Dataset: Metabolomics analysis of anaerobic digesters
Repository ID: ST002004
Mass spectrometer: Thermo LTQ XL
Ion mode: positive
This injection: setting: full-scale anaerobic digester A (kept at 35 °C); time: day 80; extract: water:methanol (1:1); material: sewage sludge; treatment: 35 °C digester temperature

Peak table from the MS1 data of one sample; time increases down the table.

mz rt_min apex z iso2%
83.060 17.51 9.8e3 - -
277.105 17.51 7.6e3 - -
98.975 17.53 1.5e4 - -
165.109 17.54 1.6e5 - -
268.097 17.54 1.6e4 - -
61.047 17.54 8.8e3 - -
204.995 17.56 3.7e4 - -
164.106 17.56 3.3e4 - -
165.965 17.56 2.6e4 - -
286.120 17.56 2.3e4 - -
256.939 17.56 1.4e4 - -
114.892 17.56 1.0e4 - -
207.159 17.59 9.2e3 - -
200.019 17.60 3.3e4 - -
200.027 17.60 2.7e4 - -
200.028 17.60 1.6e4 - -
60.057 17.60 1.4e4 - -
200.042 17.60 1.4e4 - -
241.528 17.60 1.3e4 - -
194.549 17.60 8.3e3 - -
157.998 17.60 8.1e3 - -
305.156 17.60 7.7e3 - -
146.094 17.62 1.7e4 - -
256.950 17.62 9.6e3 - -
255.989 17.63 1.0e4 - -
177.006 17.63 8.5e3 - -
611.354 17.63 8.5e3 - -
114.091 17.65 1.8e4 - -
105.042 17.65 1.6e4 - -
302.305 17.65 1.0e4 - -
206.991 17.66 2.7e4 - -
158.986 17.66 1.6e4 - -
358.368 17.66 1.2e4 - -
181.978 17.68 1.0e4 - -
277.104 17.68 8.1e3 - -
138.938 17.69 1.2e4 - -
277.477 17.71 9.7e3 - -
139.989 17.71 8.9e3 - -
164.106 17.72 4.7e4 - -
104.992 17.72 1.4e4 - -
79.990 17.72 1.2e4 - -
474.974 17.72 1.0e4 - -
274.273 17.75 1.1e4 - -
459.349 17.77 1.3e4 - -
181.979 17.77 1.2e4 - -
377.006 17.77 1.0e4 - -
199.180 17.77 8.4e3 - -
158.996 17.78 1.7e5 - -
104.992 17.80 1.6e4 - -
98.975 17.80 1.4e4 - -
77.071 17.81 2.0e4 - -
306.263 17.81 7.7e3 - -
181.028 17.84 3.7e5 - -
140.001 17.86 3.8e5 - -
176.139 17.86 2.4e4 - -
98.975 17.86 2.1e4 - -
217.049 17.86 1.9e4 - -
104.107 17.86 1.2e4 - -
286.107 17.86 1.1e4 - -
164.098 17.86 1.0e4 - -
213.934 17.89 1.2e4 - -
524.305 17.89 1.2e4 - -
330.336 17.89 1.1e4 - -
459.350 17.90 1.5e4 - -
200.015 17.90 1.1e4 - -
420.279 17.90 1.0e4 - -
183.061 17.90 8.2e3 - -
177.007 17.90 8.2e3 - -
288.117 17.92 1.4e4 - -
165.050 17.92 9.4e3 - -
139.990 17.92 9.3e3 - -
305.157 17.92 8.4e3 - -
163.132 17.92 8.1e3 - -
81.987 17.93 4.1e4 - -
140.001 17.95 4.0e5 - -
267.171 17.95 1.1e4 - -
195.122 17.95 1.1e4 - -
202.019 17.95 9.5e3 - -
167.110 17.95 8.6e3 - -
232.928 17.95 8.5e3 - -
158.996 17.96 1.6e5 - -
268.098 17.96 1.8e4 - -
546.399 17.96 1.3e4 - -
256.949 17.96 7.8e3 - -
286.106 17.98 1.4e4 - -
60.057 17.98 1.3e4 - -
185.021 17.98 9.2e3 - -
165.109 17.99 1.8e5 - -
59.061 17.99 2.0e4 - -
199.180 18.01 8.9e3 - -
64.015 18.02 4.2e5 - -
124.094 18.02 2.2e4 - -
117.113 18.02 1.9e4 - -
256.954 18.02 8.6e3 - -
503.376 18.02 7.9e3 - -
98.975 18.04 1.4e4 - -
104.992 18.04 1.2e4 - -
262.981 18.04 1.2e4 - -
193.143 18.04 1.0e4 - -
274.273 18.04 9.4e3 - -
